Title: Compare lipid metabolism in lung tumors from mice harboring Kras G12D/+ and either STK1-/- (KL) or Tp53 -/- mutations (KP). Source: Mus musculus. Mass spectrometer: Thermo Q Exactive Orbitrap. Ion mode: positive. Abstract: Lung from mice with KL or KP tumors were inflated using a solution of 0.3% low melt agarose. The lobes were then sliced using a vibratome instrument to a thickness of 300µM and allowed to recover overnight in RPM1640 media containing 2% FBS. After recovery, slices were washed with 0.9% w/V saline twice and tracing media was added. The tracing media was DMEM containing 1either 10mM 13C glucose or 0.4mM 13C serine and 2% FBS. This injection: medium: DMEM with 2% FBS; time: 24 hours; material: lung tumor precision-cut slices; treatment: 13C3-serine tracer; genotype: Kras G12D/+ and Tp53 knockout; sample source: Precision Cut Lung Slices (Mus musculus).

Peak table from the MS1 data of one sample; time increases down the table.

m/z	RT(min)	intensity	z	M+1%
758.605	13.44	1.3e6	-	-
793.642	13.44	6.9e5	-	-
669.545	13.45	1.3e6	-	-
824.615	13.46	5.9e6	1	55
787.606	13.46	1.3e6	-	-
799.640	13.46	1.2e6	-	-
794.606	13.47	1.1e6	-	-
795.646	13.47	9.8e5	-	-
760.620	13.47	8.4e5	-	-
631.529	13.47	7.1e5	-	-
648.556	13.47	2.5e6	1	44
626.635	13.47	1.0e6	-	-
608.625	13.47	9.9e5	-	-
906.792	13.47	9.1e5	-	-
870.623	13.47	8.7e5	-	-
806.608	13.48	5.4e6	1	53
782.607	13.48	4.5e6	-	-
848.651	13.48	2.2e6	1	59
644.562	13.48	1.5e6	1	52
848.763	13.48	1.3e6	-	-
806.762	13.48	1.2e6	-	-
796.584	13.48	8.4e5	-	-
649.623	13.48	7.1e5	-	-
884.796	13.48	7.1e5	-	-
877.662	13.49	1.9e6	-	-
907.824	13.49	9.1e5	-	-
832.664	13.49	9.1e5	1	55
795.610	13.49	8.2e5	-	-
888.646	13.49	6.9e5	-	-
740.524	13.49	6.9e5	-	-
774.601	13.50	7.2e6	1	58
589.550	13.50	5.4e6	1	29
845.725	13.50	1.2e6	-	-
667.527	13.50	8.9e5	-	-
798.656	13.50	7.1e5	-	-
901.726	13.51	5.2e6	1	74
863.830	13.51	3.6e6	-	-
624.556	13.51	2.8e6	1	38
783.609	13.51	2.8e6	1	26
607.470	13.51	1.6e6	1	49
1160.002	13.51	1.3e6	1	80
869.848	13.51	1.1e6	-	-
839.635	13.51	1.0e6	-	-
1629.325	13.51	9.8e5	1	101
568.560	13.51	9.2e5	-	-
566.554	13.51	8.1e5	-	-
854.662	13.51	7.9e5	1	72
564.547	13.51	7.7e5	-	-
881.779	13.52	5.4e6	-	-
857.748	13.52	7.5e5	-	-
836.697	13.53	7.9e6	1	52
861.823	13.53	4.7e6	-	-
860.818	13.53	3.0e6	-	-
917.701	13.53	2.1e6	1	66
589.519	13.53	2.0e6	1	44
818.685	13.53	1.7e6	1	82
646.548	13.53	1.4e6	-	-
878.666	13.53	1.3e6	-	-
788.543	13.53	1.2e6	-	-
935.873	13.53	1.0e6	1	59
858.678	13.53	9.7e5	-	-
907.794	13.53	7.9e5	-	-
759.608	13.53	7.7e5	-	-
624.629	13.53	7.0e5	1	56
1001.835	13.53	6.9e5	-	-
800.654	13.54	4.3e6	1	50
865.835	13.54	2.8e6	-	-
889.805	13.54	2.7e6	-	-
768.554	13.54	2.3e6	-	-
892.816	13.54	1.7e6	-	-
509.493	13.54	1.5e6	1	44
527.504	13.54	1.4e6	1	53
689.644	13.54	9.4e5	-	-
744.591	13.54	8.8e5	-	-
1652.377	13.54	8.1e5	-	-
786.683	13.54	6.2e6	1	71
876.660	13.54	3.4e6	-	-
855.741	13.54	2.9e6	1	59
844.722	13.54	2.7e6	-	-
864.832	13.54	2.5e6	-	-
794.706	13.54	2.3e6	1	41
867.842	13.54	1.9e6	-	-
972.800	13.54	1.3e6	-	-
927.765	13.54	9.7e5	-	-
871.856	13.54	9.7e5	-	-
875.728	13.54	9.3e5	-	-
792.699	13.54	7.6e5	-	-
871.714	13.55	1.1e6	-	-
856.806	13.56	7.1e6	-	-
888.801	13.56	4.0e6	-	-
891.811	13.56	2.6e6	-	-
866.839	13.56	1.8e6	-	-
860.758	13.56	1.6e6	-	-
797.655	13.56	1.1e6	-	-
926.761	13.56	1.0e6	-	-
873.862	13.56	9.3e5	1	64
544.530	13.56	8.8e5	1	52
840.574	13.56	8.3e5	1	67
802.660	13.56	8.1e5	-	-
893.819	13.56	7.9e5	-	-
1653.381	13.56	7.9e5	-	-
897.639	13.56	7.5e5	-	-
932.808	13.57	2.5e6	1	70
642.579	13.57	1.6e6	1	55
956.740	13.57	9.7e5	1	63
707.541	13.57	9.2e5	-	-
973.804	13.57	8.6e5	-	-
996.734	13.57	7.4e5	-	-
668.655	13.58	5.1e6	1	49
808.621	13.58	1.1e6	-	-
712.588	13.59	1.7e6	-	-
674.572	13.59	8.4e5	-	-
858.752	13.60	8.0e6	1	62
861.682	13.60	4.5e6	1	50
793.701	13.60	4.2e6	-	-
908.769	13.60	3.3e6	1	65
858.811	13.60	2.7e6	-	-
862.825	13.60	2.5e6	-	-
874.724	13.60	1.9e6	-	-
852.692	13.60	1.4e6	-	-
651.648	13.60	1.3e6	-	-
890.809	13.60	1.2e6	-	-
844.645	13.60	8.4e5	-	-
579.582	13.60	8.4e5	-	-
934.813	13.60	8.4e5	-	-
794.643	13.61	1.3e6	-	-
652.651	13.61	1.2e6	1	40
834.680	13.61	7.9e5	-	-
870.853	13.61	6.9e5	-	-
859.815	13.61	3.9e6	-	-
650.644	13.61	1.8e6	-	-
568.530	13.61	1.8e6	1	37
713.591	13.61	1.0e6	-	-
868.847	13.61	9.2e5	-	-
857.809	13.62	4.2e6	-	-
780.671	13.62	3.8e6	1	56
848.615	13.62	1.7e6	1	44
618.619	13.62	8.5e5	-	-
839.554	13.63	7.5e5	-	-
647.501	13.64	2.6e6	1	47
1525.348	13.64	7.2e5	1	87
856.723	13.65	4.8e6	1	52
820.664	13.65	1.1e6	1	58
1501.349	13.65	1.1e6	1	97
1263.119	13.65	1.0e6	1	95
748.528	13.65	8.5e5	-	-
650.571	13.65	7.6e5	-	-
1314.202	13.66	5.5e6	1	102
617.512	13.66	5.3e6	1	34
595.530	13.66	5.1e6	1	35
596.598	13.66	5.1e6	1	61
859.726	13.66	5.0e6	-	-
610.592	13.66	4.8e6	1	53
684.569	13.66	3.5e6	-	-
705.661	13.66	3.4e6	1	51
832.241	13.66	2.7e6	1	63
826.669	13.66	2.3e6	1	54
890.664	13.66	2.1e6	-	-
1504.359	13.66	1.7e6	1	85
793.614	13.66	1.1e6	-	-
632.615	13.66	1.1e6	-	-
759.637	13.66	1.0e6	1	61
861.732	13.66	9.8e5	-	-
832.621	13.66	8.3e5	1	41
773.654	13.66	8.2e5	1	70
694.671	13.66	7.7e5	-	-
1483.380	13.66	7.6e5	-	-
690.649	13.66	7.1e5	-	-
599.607	13.68	8.1e5	-	-
860.730	13.68	2.7e6	-	-
685.572	13.68	2.0e6	-	-
1002.773	13.69	9.1e5	1	79
865.650	13.69	6.9e5	-	-
1482.377	13.70	7.7e5	-	-
640.624	13.71	8.0e6	1	46
645.545	13.71	2.8e6	-	-
874.632	13.71	2.2e6	1	68
824.697	13.71	2.1e6	1	56
598.592	13.71	7.2e5	-	-
844.670	13.72	3.9e6	1	29
1076.790	13.72	1.7e6	1	65
1616.377	13.72	7.8e5	1	96
785.653	13.72	7.6e5	-	-
1630.391	13.72	7.4e5	-	-
837.683	13.73	7.1e6	1	57
554.523	13.73	7.2e5	-	-
916.679	13.74	5.3e6	1	57
823.666	13.74	4.8e6	1	56
824.616	13.74	6.5e6	1	57
691.527	13.74	1.8e6	1	41
583.509	13.74	9.1e5	-	-
610.528	13.74	8.1e5	-	-
571.549	13.74	7.7e5	-	-
623.501	13.75	8.0e6	1	41
879.762	13.75	2.0e6	-	-
535.509	13.75	2.0e6	1	51
553.519	13.75	1.8e6	-	-
630.545	13.75	1.6e6	1	40
832.698	13.75	7.1e5	-	-
996.802	13.76	6.3e6	-	-
669.545	13.76	3.1e6	1	54
590.587	13.76	3.1e6	1	48
639.475	13.76	8.5e5	-	-
622.613	13.77	6.4e6	1	48
668.561	13.77	5.3e6	1	46
651.535	13.77	2.6e6	1	51
570.546	13.77	1.8e6	-	-
772.666	13.77	1.1e6	1	55
825.737	13.77	9.7e5	1	74
825.674	13.77	7.8e5	-	-
566.522	13.77	7.5e5	-	-
608.598	13.78	3.4e6	1	48
878.759	13.78	3.1e6	-	-
867.717	13.78	2.5e6	1	66
962.757	13.78	1.7e6	1	51
914.723	13.78	1.6e6	1	80
609.524	13.78	1.3e6	-	-
1052.789	13.78	1.1e6	1	76
824.734	13.78	9.1e5	-	-
939.854	13.78	8.0e5	-	-
794.606	13.78	7.9e5	-	-
654.597	13.78	7.5e5	-	-
649.517	13.79	4.5e6	1	41
997.805	13.79	4.4e6	1	45
952.744	13.79	2.5e6	-	-
733.594	13.79	2.2e6	-	-
660.558	13.79	1.4e6	1	43
893.701	13.79	1.0e6	-	-
932.863	13.79	7.8e5	1	75
762.528	13.79	7.5e5	-	-
665.490	13.79	7.4e5	-	-
949.796	13.80	3.8e6	-	-
688.621	13.80	3.6e6	1	48
821.724	13.80	2.8e6	1	44
953.827	13.80	2.7e6	-	-
917.733	13.80	2.4e6	1	76
740.523	13.80	1.7e6	1	57
831.695	13.80	7.6e5	-	-
876.684	13.81	1.8e6	1	61
864.708	13.81	1.3e6	1	82
804.648	13.81	1.1e6	1	74
849.682	13.81	1.7e6	-	-
838.712	13.81	1.5e6	-	-
950.818	13.82	6.6e6	1	68
732.590	13.82	3.8e6	-	-
954.831	13.82	1.6e6	1	36
789.547	13.82	7.3e5	-	-
934.836	13.82	6.9e5	-	-
808.622	13.83	3.7e6	1	58
1028.790	13.83	1.5e6	1	82
775.677	13.83	1.2e6	1	37
858.791	13.84	3.3e6	1	55
755.727	13.84	2.5e6	-	-
599.503	13.84	1.7e6	1	48
629.540	13.84	1.7e6	-	-
781.702	13.84	1.5e6	1	48
759.740	13.84	1.4e6	-	-
804.780	13.84	1.4e6	1	62
976.766	13.84	8.1e5	1	77
650.572	13.84	6.9e5	-	-
820.721	13.85	6.0e6	-	-
712.587	13.85	2.4e6	1	47
694.611	13.85	1.2e6	1	46
932.833	13.85	7.9e5	-	-
914.661	13.86	1.6e6	1	61
876.783	13.86	1.5e6	-	-
656.625	13.86	8.3e5	-	-
772.274	13.87	2.1e6	1	69
754.723	13.87	1.9e6	-	-
757.733	13.87	1.5e6	-	-
758.737	13.87	1.2e6	-	-
760.744	13.87	9.0e5	-	-
934.775	13.87	8.3e5	-	-
746.696	13.88	2.4e6	-	-
618.609	13.88	1.8e6	-	-
761.746	13.88	1.5e6	1	59
683.501	13.88	1.3e6	-	-
953.747	13.88	1.0e6	-	-
933.833	13.88	8.7e5	-	-
940.739	13.88	8.2e5	-	-
740.676	13.88	6.7e6	1	55
654.618	13.88	5.6e6	1	48
930.826	13.88	4.0e6	-	-
751.713	13.88	2.9e6	1	71
932.767	13.88	2.8e6	-	-
879.732	13.88	2.0e6	-	-
813.548	13.88	1.9e6	-	-
756.730	13.88	1.2e6	-	-
967.716	13.88	1.0e6	1	89
937.845	13.88	1.0e6	-	-
656.595	13.88	1.0e6	-	-
625.517	13.89	7.2e6	1	44
670.577	13.89	5.9e6	-	-
585.524	13.89	3.6e6	1	43
951.741	13.89	3.4e6	-	-
747.700	13.89	3.2e6	1	69
929.758	13.89	2.2e6	-	-
774.637	13.89	2.1e6	1	59
653.551	13.89	1.6e6	-	-
943.749	13.89	1.4e6	1	54
654.554	13.89	1.3e6	-	-
606.544	13.89	1.2e6	-	-
938.851	13.89	1.1e6	-	-
765.760	13.89	1.0e6	-	-
935.839	13.89	9.3e5	1	73
891.665	13.89	8.3e5	-	-
800.698	13.90	1.2e6	-	-
902.781	13.90	1.1e6	-	-
778.691	13.90	9.2e5	-	-
1102.805	13.90	6.9e5	-	-
565.519	13.91	4.9e6	1	45
600.556	13.91	2.8e6	1	41
738.603	13.91	1.7e6	1	55
643.527	13.92	6.5e6	1	40
835.758	13.92	6.0e6	1	31
758.606	13.92	4.8e6	1	46
870.686	13.92	4.4e6	1	26
745.693	13.92	3.9e6	-	-
671.580	13.92	2.4e6	-	-
928.776	13.92	1.5e6	-	-
948.743	13.92	9.9e5	-	-
815.554	13.92	8.6e5	-	-
985.890	13.92	8.6e5	-	-
837.547	13.92	8.4e5	-	-
1010.911	13.92	8.0e5	-	-
675.532	13.92	7.8e5	-	-
728.634	13.92	7.6e5	-	-
878.729	13.93	6.0e6	-	-
942.695	13.93	2.6e6	-	-
971.789	13.93	2.4e6	-	-
933.770	13.93	1.8e6	-	-
930.761	13.93	1.6e6	-	-
621.546	13.94	2.6e6	1	46
960.895	13.94	7.5e5	-	-
659.501	13.94	7.2e5	-	-
893.701	13.95	2.4e6	-	-
931.832	13.95	1.8e6	-	-
579.535	13.95	5.1e6	1	40
844.723	13.95	4.7e6	1	35
943.698	13.95	1.9e6	1	35
810.638	13.95	1.5e6	1	62
914.793	13.95	1.3e6	1	62
807.763	13.95	8.5e5	-	-
903.785	13.95	7.9e5	-	-
561.524	13.96	4.9e6	1	39
670.611	13.96	3.5e6	1	53
830.663	13.96	1.8e6	1	54
777.657	13.96	1.5e6	1	36
977.836	13.96	1.3e6	1	48
801.658	13.96	1.3e6	-	-
799.749	13.96	1.3e6	-	-
782.760	13.96	8.5e5	-	-
814.633	13.96	7.4e5	-	-
652.551	13.96	7.1e5	-	-
891.727	13.97	1.4e6	-	-
776.653	13.99	3.2e6	-	-
800.654	13.99	2.0e6	-	-
976.833	13.99	1.8e6	-	-
523.472	13.99	9.5e5	1	39
693.543	13.99	7.8e5	-	-
970.786	14.00	3.7e6	-	-
893.732	14.00	2.7e6	1	69
876.646	14.00	2.1e6	1	59
850.654	14.00	1.4e6	-	-
822.755	14.00	8.6e5	-	-
871.742	14.00	7.4e5	-	-
692.655	14.01	4.6e6	1	46
890.723	14.01	2.3e6	-	-
852.684	14.01	1.8e6	1	62
671.561	14.01	1.4e6	1	54
853.716	14.01	1.1e6	-	-
980.846	14.01	1.0e6	-	-
760.622	14.01	8.6e5	1	60
684.650	14.02	2.5e6	1	50
1646.370	14.02	1.1e6	1	136
847.727	14.02	8.6e5	-	-
614.623	14.02	8.0e5	1	55
714.603	14.02	1.9e6	1	57
1624.389	14.02	1.4e6	1	134
615.580	14.02	9.2e5	-	-
851.657	14.02	8.6e5	-	-
949.745	14.02	7.0e5	-	-
650.646	14.03	5.4e6	1	59
642.618	14.03	3.6e6	1	50
651.533	14.03	1.6e6	1	47
656.561	14.03	1.2e6	1	52
611.540	14.03	7.3e5	-	-
669.543	14.03	7.3e5	-	-
773.653	14.04	7.9e6	1	51
716.634	14.04	6.3e6	1	58
660.629	14.04	5.0e6	1	52
626.572	14.04	1.7e6	1	40
852.646	14.04	1.3e6	-	-
614.576	14.04	9.0e5	-	-
802.669	14.05	2.8e6	1	43
1627.397	14.05	1.0e6	1	99
658.650	14.05	1.0e6	-	-
636.558	14.05	7.7e5	1	65
822.707	14.06	1.2e6	-	-
860.695	14.06	8.3e5	1	72
